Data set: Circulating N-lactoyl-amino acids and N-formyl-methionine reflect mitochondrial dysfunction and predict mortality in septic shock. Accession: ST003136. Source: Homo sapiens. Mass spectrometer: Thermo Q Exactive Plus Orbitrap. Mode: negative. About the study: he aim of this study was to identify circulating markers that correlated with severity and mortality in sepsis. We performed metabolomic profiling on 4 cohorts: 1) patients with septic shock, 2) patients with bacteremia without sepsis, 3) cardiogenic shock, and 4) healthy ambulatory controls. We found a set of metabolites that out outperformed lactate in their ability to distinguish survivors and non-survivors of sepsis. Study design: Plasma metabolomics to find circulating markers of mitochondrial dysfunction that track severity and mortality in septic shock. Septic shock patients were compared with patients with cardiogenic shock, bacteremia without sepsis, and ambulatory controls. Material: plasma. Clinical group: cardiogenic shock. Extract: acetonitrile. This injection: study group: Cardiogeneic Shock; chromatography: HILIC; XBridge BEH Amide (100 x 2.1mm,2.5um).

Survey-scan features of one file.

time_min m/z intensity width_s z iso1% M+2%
2.77 144.967 4.4e4 20 - - -
2.77 611.246 4.2e4 9 - - -
2.79 117.042 7.0e4 12 - - -
2.79 243.104 6.7e4 11 - - -
2.79 233.104 4.6e4 9 - - -
2.79 317.099 3.9e4 6 - - -
2.79 194.906 3.7e4 14 - - -
2.81 200.017 3.8e5 17 - - -
2.81 117.052 2.9e5 23 - - -
2.81 320.074 1.5e5 9 - - -
2.81 130.011 9.3e4 22 - - -
2.81 454.133 5.3e4 22 - - -
2.84 143.108 6.6e5 26 - - -
2.84 117.015 2.2e5 17 - - -
2.84 95.025 2.1e5 127 - - -
2.84 197.007 2.0e5 17 - - -
2.84 172.022 1.8e5 23 - - -
2.84 86.970 9.1e4 23 - - -
2.84 436.136 8.3e4 7 - - -
2.84 147.978 5.2e4 19 - - -
2.84 840.576 4.8e4 33 - - -
2.86 497.189 4.6e5 16 1 27 -
2.86 385.112 2.7e5 7 1 17 -
2.86 227.054 1.1e5 17 - - -
2.86 481.194 1.0e5 14 1 37 -
2.86 163.061 4.9e4 12 - - -
2.86 191.108 4.5e4 27 - - -
2.88 97.041 3.9e5 61 - - -
2.88 226.952 1.2e5 20 - - -
2.88 230.064 1.2e5 16 - - -
2.88 263.029 1.1e5 17 - - -
2.88 117.070 4.7e4 16 - - -
2.88 576.341 4.1e4 9 - - -
2.88 479.153 3.9e4 12 - - -
2.88 281.114 3.8e4 14 - - -
2.90 328.067 9.3e4 16 - - -
2.90 178.043 7.4e4 12 - - -
2.90 288.049 6.9e4 12 - - -
2.90 519.171 4.8e4 17 - - -
2.90 355.092 4.1e4 15 - - -
2.90 379.091 4.1e4 11 - - -
2.92 199.059 1.6e5 21 - - -
2.92 309.102 1.1e5 12 - - -
2.92 581.241 8.1e4 55 - - -
2.92 260.054 7.6e4 18 - - -
2.92 262.039 6.8e4 14 - - -
2.92 291.059 6.6e4 12 - - -
2.94 200.033 1.8e5 18 - - -
2.94 127.001 1.5e5 31 - - -
2.94 330.085 1.4e5 11 - - -
2.94 178.060 7.7e4 7 - - -
2.94 520.063 6.5e4 20 - - -
2.94 117.042 5.2e4 9 - - -
2.94 570.196 3.9e4 18 - - -
2.96 117.097 1.9e5 6 - - -
2.96 303.060 5.9e4 5 - - -
2.96 242.985 3.8e4 31 - - -
2.98 83.025 8.3e5 30 1 5 -
2.98 124.002 1.8e5 67 - - -
2.98 217.089 1.1e5 11 - - -
2.98 521.189 9.8e4 11 - - -
2.98 214.022 7.1e4 11 - - -
2.98 152.023 6.2e4 9 - - -
2.98 281.089 5.2e4 13 - - -
2.98 280.057 4.4e4 7 - - -
2.98 324.095 4.1e4 9 - - -
2.98 338.075 3.7e4 10 - - -
3.00 284.089 5.2e5 12 1 13 -
3.00 262.620 3.0e5 19 - - -
3.00 341.110 1.4e5 12 - - -
3.00 106.041 7.4e4 34 - - -
3.00 333.084 7.3e4 9 - - -
3.00 91.040 4.4e4 10 - - -
3.00 173.008 3.7e4 9 - - -
3.02 134.047 1.4e5 26 - - -
3.02 409.123 7.1e4 11 - - -
3.02 152.047 5.1e4 11 - - -
3.04 91.030 2.5e5 40 - - -
3.04 149.047 2.0e5 11 - - -
3.04 263.054 9.2e4 10 - - -
3.04 203.033 7.0e4 9 - - -
3.04 126.980 5.5e4 16 - - -
3.04 412.123 5.4e4 12 - - -
3.04 266.028 4.3e4 12 - - -
3.04 463.147 4.1e4 9 - - -
3.06 121.002 7.9e4 17 - - -
3.06 179.047 6.0e4 21 - - -
3.08 277.042 5.5e5 15 1 7 -
3.08 212.004 4.4e5 17 - - -
3.08 331.066 6.6e4 9 - - -
3.08 216.034 6.1e4 13 - - -
3.08 146.966 5.8e4 21 - - -
3.08 305.074 4.3e4 10 - - -
3.08 123.056 4.1e4 31 - - -
3.10 236.010 1.4e5 20 - - -
3.10 263.122 9.6e4 18 - - -
3.10 245.130 9.1e4 10 - - -
3.12 371.096 5.8e5 5 1 14 -
3.12 184.985 2.3e5 5 - - -
3.12 427.114 1.4e5 6 - - -
3.12 192.990 1.0e5 11 - - -
3.12 186.982 7.0e4 5 - - -
3.12 135.056 4.8e4 30 - - -
3.14 255.060 7.5e5 7 1 5 -
3.14 239.010 2.1e5 6 - - -
3.14 119.947 1.1e5 5 - - -
3.14 306.058 1.0e5 10 - - -
3.14 135.066 1.0e5 15 - - -
3.14 195.087 9.8e4 10 - - -
3.14 241.006 5.9e4 6 - - -
3.14 330.106 3.9e4 5 - - -
3.16 142.066 4.6e5 11 - - -
3.16 425.120 1.1e5 6 - - -
3.16 317.066 1.1e5 12 - - -
3.16 320.066 7.2e4 13 - - -
3.16 613.225 5.2e4 5 - - -
3.16 304.897 4.8e4 6 - - -
3.18 96.970 6.7e5 6 - - -
3.18 150.887 5.9e5 13 - - -
3.18 286.925 5.4e5 8 - - -
3.18 111.020 5.3e5 5 - - -
3.18 288.922 5.1e5 9 - - -
3.18 250.949 2.3e5 9 - - -
3.18 92.026 2.0e5 13 - - -
3.18 246.044 2.0e5 11 - - -
3.18 202.072 2.0e5 9 - - -
3.18 281.106 1.8e5 8 - - -
3.18 252.946 1.5e5 8 - - -
3.18 215.014 1.4e5 14 - - -
3.18 127.073 1.1e5 12 - - -
3.18 211.098 9.5e4 9 - - -
3.18 294.993 9.1e4 14 - - -
3.18 339.050 6.6e4 5 - - -
3.18 222.033 6.4e4 5 - - -
3.18 158.871 5.9e4 6 - - -
3.18 196.843 5.3e4 7 - - -
3.18 226.049 4.5e4 8 - - -
3.20 290.919 1.7e5 8 - - -
3.20 204.030 1.6e5 16 - - -
3.20 136.028 1.5e5 7 - - -
3.20 132.900 1.5e5 16 - - -
3.20 123.902 8.6e4 16 - - -
3.20 160.040 5.2e4 8 - - -
3.22 309.102 7.2e5 14 1 12 -
3.22 152.884 6.3e5 13 - - -
3.22 213.017 3.9e5 15 - - -
3.22 128.023 3.4e5 11 - - -
3.22 135.895 3.3e5 16 - - -
3.22 170.997 2.5e5 12 - - -
3.22 181.041 2.0e5 15 - - -
3.22 178.042 1.9e5 9 - - -
3.22 280.036 1.8e5 9 - - -
3.22 281.114 1.8e5 8 - - -
3.22 211.061 1.4e5 10 - - -
3.22 110.025 1.3e5 12 - - -
3.22 313.120 1.2e5 12 - - -
3.22 159.030 1.1e5 13 - - -
3.22 161.009 1.0e5 16 - - -
3.22 239.040 9.8e4 7 - - -
3.22 135.971 8.4e4 14 - - -
3.22 221.035 8.3e4 10 - - -
3.22 226.816 7.9e4 12 - - -
3.22 200.056 7.2e4 6 - - -
3.22 282.033 7.1e4 7 - - -
3.22 149.987 7.0e4 6 - - -
3.22 246.097 6.4e4 8 - - -
3.22 300.040 6.0e4 40 - - -
3.22 199.007 5.1e4 18 - - -
3.24 263.064 8.3e5 14 - - -
3.24 136.892 8.3e5 18 - - -
3.24 389.138 4.0e5 14 1 28 39
3.24 257.078 3.0e5 9 - - -
3.24 154.881 2.7e5 12 - - -
3.24 197.068 2.1e5 14 - - -
3.24 219.037 2.0e5 13 - - -
3.24 248.096 1.7e5 15 - - -
3.24 484.284 1.7e5 10 - - -
3.24 291.112 1.6e5 12 - - -
3.24 122.976 1.3e5 14 - - -
3.24 83.036 1.3e5 9 - - -
3.24 179.048 1.3e5 9 - - -
3.24 169.834 1.2e5 16 - - -
3.24 167.837 1.1e5 13 - - -
3.24 236.057 1.1e5 10 - - -
3.24 137.892 9.7e4 18 - - -
3.24 173.057 8.6e4 15 - - -
3.24 232.022 7.8e4 13 - - -
3.24 342.078 7.2e4 15 - - -
3.24 291.075 7.0e4 12 - - -
3.24 171.832 6.7e4 15 - - -
3.24 315.136 6.4e4 13 - - -
3.24 168.836 6.3e4 14 - - -
3.24 373.102 6.2e4 16 - - -
3.24 213.041 6.1e4 16 - - -
3.24 273.057 6.1e4 15 - - -
3.24 166.861 5.9e4 13 - - -
3.24 368.117 4.6e4 8 - - -
3.24 82.030 4.2e4 7 - - -
3.24 344.731 4.2e4 8 - - -
3.24 531.274 3.7e4 15 - - -
3.26 186.041 5.2e5 10 1 7 -
3.26 210.842 2.4e5 13 - - -
3.26 267.135 2.1e5 14 - - -
3.26 216.124 2.0e5 19 - - -
3.26 197.032 2.0e5 9 - - -
3.26 93.010 1.9e5 129 - - -
3.26 212.839 1.5e5 12 - - -
3.26 398.104 1.0e5 15 - - -
3.26 126.978 9.6e4 13 - - -
3.26 301.052 9.6e4 13 - - -
3.26 236.093 8.6e4 12 - - -
3.26 204.067 8.5e4 13 - - -
3.26 77.040 8.4e4 9 - - -
3.26 262.040 5.7e4 14 - - -
3.26 359.077 5.7e4 9 - - -
3.28 113.049 6.0e5 10 - - -
3.28 108.902 3.4e5 52 - - -
3.28 265.061 2.8e5 13 - - -
3.28 110.036 1.4e5 12 - - -
3.28 284.775 1.4e5 13 - - -
3.28 275.036 1.3e5 14 - - -
3.28 140.047 1.0e5 10 - - -
3.28 257.043 9.6e4 13 - - -
3.28 170.833 9.4e4 13 - - -
3.28 282.778 8.9e4 12 - - -
3.28 168.858 7.4e4 12 - - -
3.28 302.065 6.2e4 10 - - -
3.28 229.039 5.3e4 8 - - -
3.28 92.051 4.6e4 9 - - -
3.30 440.139 4.8e5 12 1 28 12
3.30 268.801 4.2e5 12 - - -
3.30 98.967 3.9e5 12 - - -
3.30 257.151 3.8e5 12 1 17 -
3.30 261.088 2.9e5 10 - - -
3.30 222.077 2.8e5 13 - - -
3.30 266.804 2.7e5 12 - - -
3.30 419.112 2.6e5 9 - - -
3.30 270.798 2.6e5 12 - - -
3.30 112.090 2.5e5 9 - - -
3.30 208.845 1.9e5 12 - - -
3.30 526.248 1.8e5 9 1 33 -
3.30 371.105 1.6e5 14 - - -
3.30 476.182 1.5e5 12 - - -
3.30 246.143 1.4e5 13 - - -
3.30 279.099 1.3e5 13 - - -
3.30 162.023 1.2e5 9 - - -
3.30 271.041 1.2e5 13 - - -
3.30 476.115 1.2e5 10 - - -
3.30 326.760 1.1e5 10 - - -
3.30 329.153 1.1e5 10 - - -
3.30 225.065 1.1e5 7 - - -
3.30 292.071 1.0e5 9 - - -
3.30 200.093 9.5e4 10 - - -
3.30 238.109 9.3e4 14 - - -
3.30 268.065 8.9e4 9 - - -
3.30 112.040 8.3e4 40 - - -
3.30 421.109 8.2e4 10 - - -
3.30 369.119 7.4e4 7 - - -
3.30 245.061 7.4e4 6 - - -
3.30 361.151 7.3e4 13 - - -
3.30 262.060 6.8e4 10 - - -
3.30 149.072 6.2e4 8 - - -
3.30 279.112 6.0e4 8 - - -
3.30 342.734 5.9e4 12 - - -
3.30 327.069 5.5e4 12 - - -
3.30 122.036 5.3e4 18 - - -
3.30 359.135 5.3e4 14 - - -
3.30 232.976 5.2e4 11 - - -
3.30 87.020 4.8e4 37 - - -
3.30 400.102 4.3e4 13 - - -
3.30 145.014 4.2e4 8 - - -
3.30 80.917 4.1e4 12 - - -
3.30 221.053 4.0e4 10 - - -
3.32 190.054 7.9e5 12 1 11 -
3.32 188.093 4.2e5 14 1 12 -
3.32 283.068 2.5e5 8 - - -
3.32 249.088 2.4e5 14 1 20 -
3.32 172.098 2.4e5 9 - - -
3.32 147.066 2.3e5 9 - - -
3.32 110.899 2.2e5 24 - - -
3.32 149.025 2.0e5 9 - - -
3.32 293.176 1.9e5 16 1 23 -
3.32 161.046 1.9e5 42 - - -
3.32 465.249 1.7e5 15 1 30 -
3.32 307.119 1.7e5 14 - - -
3.32 151.040 1.6e5 29 - - -
3.32 195.103 1.5e5 11 - - -
3.32 260.044 1.2e5 9 - - -
3.32 300.068 1.1e5 15 - - -
3.32 166.984 1.1e5 19 - - -
3.32 277.096 1.1e5 13 - - -
3.32 286.772 1.0e5 12 - - -
3.32 166.836 1.0e5 14 - - -
3.32 291.084 9.8e4 12 - - -
3.32 386.065 9.5e4 13 - - -
3.32 328.757 8.9e4 10 - - -
3.32 178.034 8.6e4 11 - - -
3.32 277.033 8.4e4 12 - - -
3.32 175.001 8.1e4 11 - - -
3.32 272.795 7.6e4 10 - - -
3.32 488.193 7.4e4 12 - - -
3.32 221.030 7.4e4 13 - - -
3.32 257.176 7.4e4 9 - - -
3.32 151.022 7.3e4 6 - - -
3.32 387.167 6.8e4 15 - - -
3.32 347.054 6.4e4 12 - - -
3.32 165.031 6.0e4 8 - - -
3.32 426.123 6.0e4 16 - - -
3.32 443.257 6.0e4 9 - - -
3.32 357.159 5.1e4 19 - - -
3.32 297.063 5.0e4 7 - - -
3.32 275.982 4.5e4 9 - - -
3.32 259.041 4.4e4 10 - - -
3.34 528.264 8.3e5 8 1 28 -
3.34 197.046 6.1e5 14 1 11 -
3.34 199.038 3.6e5 7 - - -
3.34 220.971 3.3e5 16 - - -
3.34 200.035 3.3e5 7 - - -
3.34 158.082 3.1e5 14 - - -
3.34 156.067 2.6e5 25 - - -
3.34 162.843 2.6e5 12 - - -
3.34 276.978 2.3e5 9 - - -
3.34 495.297 2.2e5 16 1 32 -
3.34 174.964 2.1e5 8 - - -
3.34 258.992 2.0e5 13 - - -
3.34 220.062 1.8e5 9 - - -
3.34 311.078 1.7e5 14 - - -
3.34 119.050 1.6e5 11 - - -
3.34 132.868 1.6e5 41 - - -
3.34 112.092 1.5e5 10 - - -
3.34 343.995 1.4e5 14 - - -
3.34 222.968 1.4e5 18 - - -
3.34 158.939 1.4e5 20 - - -
3.34 175.098 9.7e4 7 - - -
3.34 202.032 9.6e4 7 - - -
3.34 278.975 8.8e4 8 - - -
3.34 176.961 8.7e4 9 - - -
3.34 671.063 8.6e4 16 - - -
3.34 186.077 8.5e4 14 - - -
3.34 363.076 7.3e4 14 - - -
3.34 200.986 6.6e4 14 - - -
3.34 167.021 6.5e4 9 - - -
3.34 182.032 6.4e4 19 - - -
3.34 283.987 6.1e4 7 - - -
3.34 173.968 5.8e4 9 - - -
3.34 196.048 5.1e4 12 - - -
3.34 94.030 4.6e4 31 - - -
3.34 126.020 3.7e4 8 - - -
3.36 208.935 6.5e5 11 - - -
3.36 134.037 2.8e5 12 - - -
3.36 210.932 2.3e5 12 - - -
3.36 164.840 2.1e5 14 - - -
3.36 277.090 9.5e4 8 - - -
3.36 250.982 8.0e4 16 - - -
3.36 155.046 7.4e4 30 - - -
3.36 209.934 7.1e4 8 - - -
3.36 93.035 5.1e4 8 - - -
3.36 236.928 4.8e4 11 - - -
3.36 194.906 4.3e4 12 - - -
3.36 168.832 4.2e4 9 - - -
3.38 252.942 4.7e5 20 - - -
3.38 330.919 4.6e5 12 1 23 43
3.38 346.093 4.2e5 8 1 10 27
3.38 310.116 3.0e5 10 1 13 -
3.38 197.958 2.3e5 23 - - -
3.38 312.909 2.0e5 18 1 23 40
3.38 254.939 1.8e5 19 - - -
3.38 367.055 1.8e5 7 - - -
3.38 251.945 9.3e4 22 - - -
3.38 234.931 9.2e4 25 - - -
3.38 253.942 7.8e4 23 - - -
3.38 321.001 6.7e4 8 - - -
3.38 509.276 5.9e4 14 - - -
3.38 311.912 4.9e4 16 - - -
3.38 250.945 3.8e4 18 - - -
3.40 276.055 5.0e5 11 - - -
3.40 329.923 9.9e4 10 - - -
3.40 259.921 4.8e4 19 - - -
3.42 245.078 7.4e5 10 1 10 -
3.42 160.842 7.0e5 5 - - -
3.42 162.839 6.4e5 5 - - -
3.42 197.808 3.4e5 5 - - -
3.42 195.811 2.6e5 5 - - -
3.42 164.836 1.5e5 7 - - -
3.42 199.805 1.4e5 8 - - -
3.42 305.099 9.1e4 8 - - -
3.42 253.019 8.9e4 12 - - -
3.42 385.029 8.3e4 7 - - -
3.42 387.025 3.9e4 5 - - -
3.44 258.921 2.8e5 21 - - -
3.44 193.013 1.0e5 10 - - -
3.44 276.932 9.6e4 19 - - -
3.44 172.958 9.0e4 22 - - -
3.44 257.925 5.9e4 19 - - -
3.44 200.951 5.8e4 22 - - -
3.46 185.022 2.7e5 14 - - -
3.46 187.019 1.0e5 14 - - -
3.46 248.024 9.3e4 12 - - -
3.46 97.005 8.6e4 10 - - -
3.46 295.052 7.2e4 9 - - -
